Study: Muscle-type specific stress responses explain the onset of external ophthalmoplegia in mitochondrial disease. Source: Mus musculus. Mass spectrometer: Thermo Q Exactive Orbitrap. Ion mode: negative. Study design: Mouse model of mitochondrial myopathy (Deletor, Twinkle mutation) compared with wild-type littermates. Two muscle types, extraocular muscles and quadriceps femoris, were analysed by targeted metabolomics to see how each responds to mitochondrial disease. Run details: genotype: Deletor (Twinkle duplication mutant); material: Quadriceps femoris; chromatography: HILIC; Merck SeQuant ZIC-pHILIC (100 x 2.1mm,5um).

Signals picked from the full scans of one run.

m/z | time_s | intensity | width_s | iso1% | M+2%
538.728 | 557 | 6.3e5 | 12 | - | -
514.684 | 557 | 4.0e5 | 6 | - | -
159.966 | 557 | 3.6e5 | 53 | - | -
188.981 | 557 | 3.2e5 | 50 | - | -
115.040 | 557 | 2.2e5 | 10 | - | -
154.916 | 558 | 3.9e6 | 28 | - | -
292.828 | 558 | 2.4e6 | 13 | - | -
156.914 | 558 | 6.4e5 | 13 | - | -
674.646 | 558 | 4.9e5 | 6 | - | -
574.687 | 558 | 4.6e5 | 10 | - | -
256.870 | 558 | 3.7e5 | 52 | - | -
218.914 | 558 | 3.7e5 | 7 | - | -
476.728 | 558 | 3.0e5 | 12 | - | -
177.932 | 562 | 1.3e6 | 65 | - | -
378.031 | 562 | 5.9e5 | 7 | - | -
577.944 | 562 | 4.0e5 | 10 | - | -
131.046 | 562 | 3.2e5 | 14 | - | -
414.983 | 563 | 1.6e6 | 10 | - | -
514.939 | 563 | 9.6e5 | 14 | - | -
676.900 | 563 | 6.7e5 | 15 | - | -
91.029 | 563 | 4.1e5 | 55 | - | -
678.899 | 563 | 3.0e5 | 10 | - | -
103.041 | 563 | 2.5e5 | 19 | - | -
277.071 | 564 | 4.2e6 | 13 | 18 | 10
476.984 | 564 | 2.3e6 | 12 | - | -
333.038 | 564 | 9.5e5 | 13 | - | -
421.017 | 564 | 5.1e5 | 12 | - | -
101.061 | 564 | 3.0e5 | 35 | - | -
479.238 | 565 | 4.7e6 | 8 | 21 | -
439.028 | 565 | 3.5e6 | 13 | 15 | 18
517.193 | 565 | 2.8e6 | 9 | 30 | -
321.061 | 565 | 2.6e6 | 12 | 13 | -
240.112 | 565 | 1.5e6 | 14 | - | -
617.152 | 565 | 1.5e6 | 9 | 25 | -
576.941 | 565 | 1.1e6 | 15 | - | -
717.109 | 565 | 9.3e5 | 8 | - | -
60.985 | 565 | 6.5e5 | 10 | - | -
195.125 | 565 | 6.3e5 | 12 | - | -
379.026 | 565 | 5.5e5 | 14 | - | -
655.108 | 565 | 4.3e5 | 6 | - | -
776.857 | 565 | 3.7e5 | 8 | - | -
416.982 | 565 | 3.5e5 | 12 | - | -
116.962 | 565 | 3.1e5 | 6 | - | -
377.028 | 566 | 4.5e6 | 12 | - | -
141.049 | 566 | 1.8e6 | 10 | - | -
538.984 | 566 | 1.4e6 | 14 | - | -
248.044 | 566 | 1.3e6 | 12 | - | -
755.066 | 566 | 4.0e5 | 6 | - | -
262.904 | 566 | 3.4e5 | 29 | - | -
128.036 | 566 | 2.5e5 | 8 | - | -
60.980 | 567 | 4.0e6 | 8 | - | -
60.989 | 567 | 1.7e6 | 7 | - | -
168.078 | 567 | 1.4e6 | 12 | - | -
308.099 | 567 | 5.8e5 | 12 | - | -
478.982 | 567 | 5.7e5 | 14 | - | -
614.898 | 567 | 4.6e5 | 16 | - | -
166.099 | 567 | 3.9e5 | 9 | - | -
125.001 | 569 | 5.0e5 | 12 | - | -
135.066 | 569 | 4.4e5 | 24 | - | -
359.017 | 569 | 4.2e5 | 10 | - | -
239.018 | 569 | 2.4e5 | 9 | - | -
421.195 | 570 | 6.7e5 | 10 | - | -
274.177 | 570 | 4.7e5 | 12 | - | -
118.051 | 571 | 4.6e6 | 3 | - | -
102.057 | 571 | 2.4e5 | 21 | - | -
194.993 | 572 | 7.7e5 | 7 | - | -
97.005 | 572 | 5.2e5 | 8 | - | -
294.949 | 573 | 5.4e5 | 10 | - | -
256.993 | 573 | 5.3e5 | 14 | - | -
360.863 | 573 | 4.3e5 | 13 | - | -
168.007 | 573 | 2.1e5 | 10 | - | -
157.037 | 574 | 1.8e6 | 12 | - | -
181.072 | 574 | 1.5e6 | 12 | - | -
337.909 | 574 | 3.8e5 | 8 | - | -
197.034 | 574 | 3.7e5 | 9 | - | -
220.887 | 574 | 2.9e5 | 10 | - | -
60.980 | 576 | 3.0e6 | 8 | - | -
398.818 | 576 | 1.7e6 | 17 | - | -
374.774 | 576 | 1.2e6 | 16 | - | -
72.009 | 576 | 7.8e5 | 10 | - | -
300.131 | 576 | 5.0e5 | 7 | - | -
75.009 | 576 | 3.2e5 | 13 | - | -
195.051 | 576 | 3.1e5 | 19 | - | -
72.970 | 577 | 2.5e6 | 95 | - | -
174.018 | 577 | 7.2e5 | 13 | - | -
393.876 | 577 | 4.7e5 | 10 | - | -
293.919 | 577 | 4.6e5 | 10 | - | -
493.832 | 577 | 3.9e5 | 8 | - | -
574.687 | 577 | 3.4e5 | 8 | - | -
211.974 | 578 | 5.4e5 | 5 | - | -
156.007 | 578 | 4.9e5 | 9 | - | -
355.920 | 578 | 4.8e5 | 9 | - | -
512.685 | 578 | 4.8e5 | 13 | - | -
240.858 | 578 | 4.2e5 | 10 | - | -
74.025 | 578 | 4.0e5 | 14 | - | -
455.876 | 578 | 3.8e5 | 8 | - | -
218.007 | 579 | 1.3e6 | 9 | - | -
255.963 | 579 | 9.4e5 | 12 | - | -
536.730 | 579 | 9.0e5 | 14 | - | -
474.730 | 579 | 7.5e5 | 14 | - | -
237.865 | 579 | 6.0e5 | 34 | - | -
598.732 | 579 | 4.6e5 | 12 | - | -
162.954 | 579 | 3.1e5 | 8 | - | -
538.728 | 580 | 5.1e5 | 13 | - | -
143.108 | 580 | 4.4e5 | 13 | - | -
188.981 | 580 | 3.9e5 | 12 | - | -
87.046 | 580 | 3.5e5 | 6 | - | -
144.991 | 580 | 2.6e5 | 6 | - | -
61.006 | 581 | 8.2e6 | 5 | - | -
60.981 | 581 | 6.2e6 | 7 | - | -
200.909 | 581 | 3.1e5 | 10 | - | -
159.066 | 583 | 8.6e5 | 9 | - | -
636.689 | 583 | 5.5e5 | 19 | - | -
256.870 | 583 | 3.7e5 | 13 | - | -
165.041 | 585 | 7.0e5 | 16 | - | -
60.010 | 586 | 1.0e6 | 16 | - | -
461.833 | 586 | 8.4e5 | 5 | - | -
399.832 | 586 | 7.9e5 | 6 | - | -
298.115 | 586 | 6.0e5 | 6 | - | -
363.874 | 586 | 4.9e5 | 5 | - | -
361.877 | 587 | 2.3e6 | 6 | - | -
323.921 | 587 | 1.7e6 | 6 | - | -
149.987 | 588 | 4.0e6 | 3 | - | -
261.920 | 588 | 3.8e6 | 6 | - | -
59.014 | 588 | 2.8e6 | 30 | - | -
79.957 | 588 | 1.6e6 | 3 | - | -
424.891 | 588 | 1.4e6 | 5 | - | -
318.096 | 588 | 1.2e6 | 9 | - | -
342.945 | 588 | 1.1e6 | 7 | - | -
263.917 | 588 | 8.9e5 | 6 | - | -
171.007 | 588 | 8.9e5 | 10 | - | -
225.961 | 588 | 6.6e5 | 9 | - | -
505.915 | 588 | 5.6e5 | 5 | - | -
279.930 | 588 | 4.8e5 | 6 | - | -
179.974 | 590 | 5.6e6 | 10 | - | -
167.997 | 590 | 4.1e6 | 5 | - | -
449.949 | 590 | 2.6e6 | 7 | - | -
126.012 | 590 | 2.4e6 | 5 | - | -
386.935 | 590 | 1.8e6 | 6 | - | -
451.946 | 590 | 8.1e5 | 5 | - | -
549.905 | 590 | 6.0e5 | 5 | - | -
368.924 | 590 | 5.4e5 | 7 | - | -
381.110 | 590 | 4.8e5 | 9 | - | -
388.932 | 590 | 4.7e5 | 7 | - | -
61.006 | 591 | 8.0e6 | 6 | - | -
202.990 | 591 | 2.1e6 | 12 | - | -
699.982 | 591 | 9.4e5 | 7 | - | -
737.936 | 591 | 5.6e5 | 8 | - | -
59.997 | 591 | 3.0e5 | 17 | - | -
537.007 | 592 | 5.0e6 | 9 | 14 | 20
574.964 | 592 | 1.7e6 | 7 | - | -
205.953 | 592 | 1.3e6 | 13 | - | -
664.021 | 592 | 1.0e6 | 8 | - | -
576.961 | 592 | 5.1e5 | 7 | - | -
411.993 | 593 | 2.1e6 | 12 | - | -
60.998 | 593 | 1.9e6 | 10 | - | -
787.042 | 593 | 1.5e6 | 9 | - | -
124.001 | 593 | 8.2e5 | 9 | - | -
124.012 | 595 | 3.6e6 | 16 | - | -
543.041 | 595 | 3.2e6 | 10 | 13 | 21
123.970 | 595 | 2.7e6 | 10 | - | -
662.024 | 595 | 2.3e6 | 9 | - | -
293.012 | 595 | 1.0e6 | 8 | - | -
124.016 | 595 | 9.6e5 | 10 | - | -
123.998 | 595 | 8.4e5 | 17 | - | -
789.037 | 595 | 7.7e5 | 7 | - | -
683.667 | 595 | 6.3e5 | 16 | - | -
75.009 | 595 | 4.1e5 | 9 | - | -
88.041 | 596 | 5.9e6 | 3 | - | -
83.495 | 596 | 5.2e6 | 8 | - | -
624.069 | 596 | 3.7e6 | 9 | 24 | 21
749.086 | 596 | 2.0e6 | 9 | 33 | 33
668.057 | 596 | 1.9e6 | 9 | - | -
127.007 | 596 | 1.2e6 | 15 | - | -
793.073 | 596 | 1.1e6 | 6 | - | -
250.020 | 596 | 7.7e5 | 13 | - | -
130.051 | 596 | 4.2e5 | 7 | - | -
125.007 | 598 | 6.6e6 | 16 | - | -
374.037 | 598 | 2.7e6 | 12 | - | -
418.027 | 598 | 1.8e6 | 9 | - | -
123.000 | 598 | 1.2e6 | 12 | - | -
79.957 | 599 | 7.0e6 | 12 | - | -
125.963 | 599 | 3.7e6 | 15 | - | -
93.973 | 599 | 3.6e6 | 14 | - | -
81.953 | 599 | 4.8e5 | 14 | - | -
630.123 | 600 | 4.3e6 | 7 | 22 | -
346.056 | 600 | 2.2e6 | 13 | - | -
755.140 | 600 | 2.1e6 | 5 | - | -
151.983 | 600 | 1.7e6 | 14 | - | -
471.071 | 600 | 1.0e6 | 7 | - | -
111.948 | 600 | 9.9e5 | 14 | - | -
668.080 | 600 | 4.7e5 | 9 | - | -
505.106 | 601 | 7.5e6 | 7 | 15 | 11
124.012 | 601 | 5.2e6 | 12 | 16 | -
124.044 | 601 | 3.0e6 | 17 | - | -
761.195 | 601 | 1.9e6 | 7 | - | -
304.071 | 601 | 1.5e6 | 24 | - | -
543.062 | 601 | 1.2e6 | 7 | - | -
638.174 | 601 | 7.1e5 | 7 | - | -
101.061 | 601 | 4.0e5 | 8 | - | -
